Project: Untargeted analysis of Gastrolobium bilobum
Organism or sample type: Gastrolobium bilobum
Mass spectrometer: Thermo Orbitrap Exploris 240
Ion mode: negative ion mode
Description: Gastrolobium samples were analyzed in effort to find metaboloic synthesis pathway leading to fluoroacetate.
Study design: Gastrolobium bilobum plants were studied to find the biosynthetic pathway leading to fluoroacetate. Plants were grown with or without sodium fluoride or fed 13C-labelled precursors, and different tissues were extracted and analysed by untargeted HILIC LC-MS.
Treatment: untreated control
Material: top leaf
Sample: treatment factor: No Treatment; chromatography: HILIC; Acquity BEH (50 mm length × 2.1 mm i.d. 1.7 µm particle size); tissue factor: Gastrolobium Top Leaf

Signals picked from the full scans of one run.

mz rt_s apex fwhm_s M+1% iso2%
217.119 120 9.8e4 1 - -
287.052 120 7.1e4 1 - -
218.964 120 6.4e4 1 - -
172.958 120 6.3e4 2 - -
247.044 120 6.3e4 1 - -
79.018 120 6.0e4 1 - -
144.030 120 1.1e5 1 - -
234.023 120 8.9e4 4 - -
264.934 120 6.4e4 3 - -
129.976 120 2.1e5 4 - -
230.998 120 6.3e4 7 - -
367.906 120 1.9e5 4 21 -
307.067 120 1.1e5 1 - -
247.960 120 5.5e4 4 - -
290.971 120 9.2e4 4 - -
462.878 120 8.8e4 2 - -
222.984 121 1.0e5 4 - -
210.008 121 6.3e4 1 - -
228.979 121 5.5e4 1 - -
258.916 121 1.8e5 4 - -
138.860 121 9.6e4 2 - -
180.900 121 5.9e4 2 - -
182.979 121 9.3e4 2 - -
226.801 121 8.0e4 4 - -
435.894 121 6.5e4 5 - -
146.966 121 2.5e5 3 - -
319.080 121 8.4e4 1 - -
329.109 121 4.0e5 1 14 -
397.096 121 1.8e5 1 - -
346.098 121 1.3e5 1 - -
283.103 121 1.1e5 1 - -
285.083 121 9.3e4 1 - -
302.073 121 3.2e5 1 - -
353.070 121 3.2e5 1 - -
275.054 121 2.5e5 1 - -
389.130 121 1.1e5 1 - -
277.053 121 9.4e4 2 - -
174.077 121 8.0e4 1 - -
403.067 121 5.4e4 1 - -
118.051 122 3.6e5 1 - -
345.104 122 2.5e5 1 - -
201.002 122 5.8e4 5 - -
431.141 122 5.4e5 1 17 -
186.038 122 3.1e5 1 - -
226.996 122 1.9e5 3 - -
203.029 122 1.8e5 1 - -
358.136 122 1.1e5 1 - -
373.135 122 9.7e4 2 - -
166.994 122 7.4e4 8 - -
246.060 122 6.5e4 1 - -
105.019 122 7.0e5 1 - -
209.067 122 6.1e5 2 6 -
135.030 122 1.7e5 4 - -
254.026 122 1.5e5 1 - -
322.013 122 9.5e4 1 - -
302.047 122 5.6e4 1 - -
332.096 122 2.5e5 1 - -
304.034 122 2.2e5 1 - -
475.167 122 1.1e5 1 - -
328.034 122 6.0e4 2 - -
519.193 122 5.9e4 1 - -
372.021 122 5.4e4 1 - -
319.065 122 3.6e5 1 15 -
191.067 122 2.0e5 1 - -
297.046 122 1.1e5 2 - -
346.978 122 8.0e4 3 - -
393.101 122 5.8e4 1 - -
166.044 122 5.7e4 2 - -
349.075 122 5.5e4 2 - -
365.072 122 1.5e5 2 - -
191.039 122 7.6e4 1 - -
365.021 122 6.1e4 1 - -
327.031 122 5.6e5 2 - -
290.952 122 1.9e5 2 - -
249.015 122 8.9e4 2 - -
461.151 122 7.6e4 1 - -
287.002 122 6.0e4 2 - -
288.955 123 2.4e5 2 - -
407.107 123 1.0e5 2 - -
273.979 123 2.9e5 2 - -
191.068 123 2.0e5 1 - -
290.981 123 1.8e5 2 - -
66.010 123 1.2e5 1 - -
289.040 123 8.4e4 2 - -
174.956 123 5.6e4 3 - -
344.040 123 5.7e5 1 - -
406.105 123 3.7e5 2 - -
217.083 123 2.3e5 1 - -
366.022 123 6.7e4 1 - -
347.060 123 3.1e5 2 - -
395.018 123 1.6e5 2 - -
297.083 124 2.0e5 2 - -
399.972 124 1.6e5 2 - -
473.089 124 9.1e4 1 - -
358.969 124 8.7e4 2 - -
463.006 124 7.0e4 2 - -
467.959 124 6.9e4 1 - -
254.052 124 3.5e5 2 - -
355.046 124 3.2e5 2 - -
96.020 124 6.7e4 1 - -
317.010 124 5.5e4 1 - -
371.119 124 2.2e5 1 - -
245.984 124 1.7e5 6 - -
332.986 124 1.7e5 2 - -
80.002 124 6.0e4 1 - -
275.017 124 5.7e4 1 - -
376.056 124 1.7e5 2 - -
59.242 124 2.8e5 1 - -
357.104 124 1.5e5 1 - -
448.031 124 1.1e5 2 - -
327.093 124 1.1e5 2 - -
325.078 124 2.2e5 2 - -
267.953 124 1.3e5 2 - -
320.092 124 4.2e5 1 - -
273.942 124 8.5e4 2 - -
141.936 124 8.0e4 2 - -
329.990 124 6.2e4 2 - -
157.931 125 1.6e5 2 - -
175.942 125 1.2e5 2 - -
521.172 125 5.2e5 1 15 -
175.061 125 3.7e5 1 - -
482.037 125 2.5e5 2 - -
185.947 125 1.7e5 2 - -
436.032 125 1.4e5 2 - -
431.140 125 1.3e5 1 - -
173.926 125 1.3e5 1 - -
203.937 125 1.1e5 2 - -
142.945 125 9.6e4 1 - -
408.881 125 6.1e4 2 - -
57.983 125 5.9e4 1 - -
491.162 125 6.6e5 1 20 -
299.919 125 4.0e5 8 18 -
477.146 125 3.4e5 1 - -
52.793 125 2.0e5 1 - -
441.034 125 1.6e5 2 - -
227.054 125 1.3e5 1 - -
189.940 125 1.3e5 1 - -
173.009 125 1.3e5 2 - -
400.092 125 1.2e5 2 - -
193.035 125 5.9e4 1 - -
729.231 125 4.1e5 1 21 -
188.942 125 3.5e5 2 23 -
390.870 125 3.1e5 3 34 -
551.183 125 2.6e5 1 - -
50.567 125 2.3e5 1 - -
249.942 125 1.9e5 2 - -
143.952 125 1.6e5 1 - -
550.025 125 1.5e5 2 - -
186.934 125 1.4e5 2 - -
59.353 125 1.3e5 2 - -
551.147 125 1.3e5 1 - -
401.130 125 1.1e5 1 - -
489.146 125 1.0e5 1 - -
459.045 125 7.7e4 1 - -
642.036 125 1.2e5 1 - -
129.936 125 1.1e5 1 - -
230.941 125 9.1e4 2 - -
483.040 125 6.8e4 2 - -
547.188 125 1.7e5 1 - -
601.160 126 1.7e5 1 - -
355.009 126 8.1e4 3 - -
347.833 126 7.0e4 1 - -
290.952 126 1.8e5 3 - -
523.089 126 1.4e5 1 - -
128.960 126 8.6e4 2 - -
126.905 126 7.3e4 3 - -
89.024 126 6.9e5 7 - -
305.013 126 3.1e5 2 - -
248.922 126 6.7e4 2 - -
132.868 126 5.4e5 2 - -
134.865 126 4.2e5 2 - -
136.863 126 1.8e5 2 - -
254.015 126 1.5e5 5 - -
427.107 126 1.1e5 1 - -
226.997 126 1.0e5 2 - -
376.110 126 8.7e4 1 - -
473.089 126 8.2e4 1 - -
248.960 126 7.3e4 2 - -
61.988 126 6.0e5 3 - -
505.177 126 4.0e5 1 18 -
327.031 126 3.5e5 2 - -
288.955 126 2.6e5 3 - -
82.972 126 6.0e4 8 - -
281.088 126 1.9e5 1 - -
359.120 126 1.4e5 1 - -
399.972 126 1.2e5 2 - -
225.062 126 9.7e4 2 - -
367.907 126 7.1e4 2 - -
358.968 126 6.6e4 1 - -
407.107 126 6.5e4 2 - -
155.874 126 5.6e4 2 - -
290.981 126 1.1e5 2 - -
371.119 127 2.2e5 2 - -
319.065 127 8.6e4 2 - -
427.094 127 7.1e4 1 - -
313.114 127 5.5e4 1 - -
145.062 127 5.4e5 1 - -
406.105 127 2.9e5 2 - -
213.049 127 2.7e5 1 - -
359.107 127 2.2e5 1 - -
281.037 127 9.9e4 1 - -
68.996 127 1.3e5 2 - -
289.040 127 1.2e5 1 - -
414.011 127 6.1e4 2 - -
249.015 127 5.7e4 1 - -
347.060 127 3.0e5 2 18 -
297.083 127 1.3e5 3 - -
329.990 127 6.9e4 2 - -
217.992 127 5.6e4 2 - -
318.081 127 3.8e5 1 - -
207.051 127 1.1e5 4 - -
172.023 127 3.4e5 1 - -
244.963 127 2.9e5 1 - -
231.060 127 2.0e5 1 - -
240.010 127 1.4e5 1 - -
327.093 127 1.3e5 1 - -
309.003 127 8.7e4 1 - -
290.969 127 7.9e4 2 - -
194.064 127 7.9e4 1 - -
189.040 127 7.7e4 6 - -
236.078 127 6.5e4 1 - -
254.052 128 5.8e5 3 - -
258.071 128 1.5e5 1 - -
448.031 128 1.5e5 3 - -
116.929 128 6.6e4 4 - -
288.031 128 6.3e4 1 - -
227.053 128 6.2e4 2 - -
355.046 128 4.1e5 2 - -
245.034 128 3.6e5 1 - -
357.104 128 2.7e5 2 16 -
389.990 128 1.1e5 1 - -
227.937 128 8.8e4 1 - -
454.120 128 7.1e4 1 - -
204.086 128 5.5e4 1 - -
389.093 128 1.6e5 1 - -
397.070 128 1.2e5 1 - -
311.022 128 9.6e4 1 - -
317.010 128 4.1e5 2 - -
243.035 128 2.8e5 1 - -
438.111 128 1.3e5 1 - -
68.996 128 9.6e4 3 - -
441.072 128 7.6e4 1 - -
373.084 128 6.6e5 1 - -
129.019 128 2.6e5 2 - -
209.030 128 2.2e5 3 - -
89.036 128 1.6e5 1 - -
425.076 128 1.2e5 1 - -
527.119 128 1.1e5 1 - -
193.035 128 1.1e5 2 - -
307.101 128 1.4e5 1 - -
493.074 128 1.4e5 1 - -
158.021 128 8.7e4 1 - -
176.044 128 8.6e4 1 - -
115.015 128 7.8e4 1 - -
404.027 129 1.3e5 1 - -
230.971 129 1.2e5 3 - -
166.044 129 8.2e4 5 - -
345.056 129 7.7e4 1 - -
388.022 129 7.5e4 2 - -
483.118 129 1.6e5 1 - -
289.016 129 1.1e5 4 - -
71.014 129 7.1e4 4 - -
115.004 129 3.8e5 2 - -
297.032 129 1.7e5 1 - -
114.020 129 1.3e5 1 - -
301.056 129 1.7e5 1 - -
227.057 129 1.3e5 5 - -
339.962 129 7.7e4 1 - -
180.059 129 7.0e4 4 - -
353.069 129 4.1e5 1 - -
363.025 129 3.7e5 1 - -
439.117 129 2.5e5 1 - -
449.072 129 1.8e5 1 - -
324.113 129 1.4e5 2 - -
473.162 129 1.1e5 1 - -
251.005 129 1.1e5 1 - -
507.105 129 9.2e4 1 - -
128.960 129 6.4e4 2 - -
271.974 129 6.1e5 2 - -
216.024 129 1.3e5 1 - -
517.060 129 9.0e4 1 - -
229.023 129 8.5e4 1 - -
287.050 129 7.6e4 1 - -
416.092 129 7.3e4 1 - -
317.980 129 7.2e4 1 - -
345.091 129 5.1e5 1 10 -
421.057 129 6.2e4 1 - -
349.036 129 5.3e4 2 - -
413.079 130 9.9e4 1 - -
61.988 130 4.7e5 1 - -
267.021 130 1.5e5 3 - -
347.060 130 2.6e5 4 - -
68.996 130 8.3e4 3 - -
300.081 130 2.6e5 1 - -
366.152 130 1.6e5 1 - -
322.063 130 1.4e5 1 - -
77.004 130 7.6e4 4 - -
227.937 130 9.0e4 1 - -
338.109 130 5.0e5 1 15 -
174.088 130 3.2e5 1 - -
360.091 130 2.9e5 1 - -
102.056 130 9.7e4 1 - -
273.942 130 9.6e4 1 - -
343.124 130 7.2e4 1 - -
245.971 130 6.8e4 1 - -
382.073 130 5.6e4 1 - -
61.988 130 5.9e5 1 - -
315.081 130 3.0e5 1 - -
214.033 130 2.7e5 1 - -
128.035 130 2.1e5 1 - -
357.104 130 2.1e5 2 - -
337.063 130 1.8e5 1 - -
286.974 130 1.4e5 1 - -
326.081 130 1.2e5 2 - -
359.045 130 8.6e4 1 - -
431.092 130 8.5e4 1 - -
232.910 130 6.3e4 1 - -
311.110 131 2.1e5 1 - -
236.015 131 1.6e5 1 - -
231.917 131 1.1e5 1 - -
230.913 131 9.6e4 1 - -
255.055 131 6.9e4 1 - -
191.067 131 1.9e5 2 - -
217.030 131 1.2e5 1 - -
215.033 131 4.4e5 1 - -
293.049 131 3.1e5 1 - -
299.919 131 3.1e5 7 - -
242.052 131 2.4e5 1 - -
192.055 131 5.5e4 1 - -
93.021 131 2.1e5 1 - -
288.955 131 2.0e5 8 - -
290.952 131 1.6e5 7 - -
343.046 131 9.7e4 1 - -
365.072 131 1.0e5 2 - -
194.989 131 5.7e4 6 - -
383.084 131 6.5e5 3 - -
217.992 131 8.5e4 3 - -
448.031 131 6.6e4 2 - -
155.874 131 6.4e4 3 - -
399.972 131 5.8e4 5 - -
68.996 132 1.1e5 3 - -
116.929 132 6.4e4 2 - -
461.151 132 2.0e5 1 - -
290.981 132 1.1e5 7 - -
384.087 132 1.1e5 4 - -
182.999 132 1.0e5 4 - -
269.088 132 7.7e4 1 - -
229.009 132 6.4e4 1 - -
387.115 132 2.0e5 1 - -
533.172 132 1.6e5 2 - -
237.062 132 9.7e4 5 - -
377.086 132 5.7e4 1 - -
273.979 132 1.5e5 6 - -
404.105 132 1.0e5 2 - -
455.102 132 6.6e4 2 - -
547.188 132 6.8e4 1 - -
367.906 132 6.4e4 2 - -
255.055 132 6.3e4 2 - -
355.009 132 5.7e4 2 - -
182.978 133 9.8e4 2 - -
146.035 133 6.1e4 11 - -
292.006 133 5.9e4 2 - -
305.013 133 2.1e5 6 - -
191.045 133 1.3e5 3 - -
476.102 133 1.2e5 2 - -
330.044 133 4.6e5 2 - -
361.982 133 1.2e5 1 - -
157.931 133 7.7e4 1 - -
391.871 133 7.4e4 2 - -
418.061 133 6.9e4 2 - -
454.120 133 4.9e5 1 21 -
355.046 133 3.3e5 4 - -
158.046 133 1.7e5 1 - -
396.079 133 1.4e5 1 - -
243.018 133 1.4e5 1 - -
248.922 133 1.2e5 1 - -
204.085 133 9.3e4 1 - -
218.067 133 7.6e4 2 - -
231.916 133 7.3e4 2 - -
429.969 133 6.5e4 2 - -
173.926 133 5.5e4 4 - -
525.121 134 3.1e5 1 16 -
202.036 134 1.5e5 1 - -
547.103 134 1.1e5 1 - -
356.980 134 7.3e4 1 - -
317.055 134 3.2e5 1 - -
68.996 134 1.1e5 1 - -
535.188 134 7.8e4 1 - -
352.026 134 6.3e4 2 - -
254.015 134 2.2e5 6 - -
89.024 134 6.5e5 2 - -
259.044 134 6.4e5 6 - -
68.996 134 1.1e5 1 - -
98.907 134 8.6e4 3 - -
91.024 134 6.0e4 6 - -
358.968 134 5.7e4 3 - -
327.031 134 2.6e5 1 - -
99.009 134 6.1e4 5 - -
326.903 135 7.7e4 3 - -
249.015 135 6.8e4 3 - -
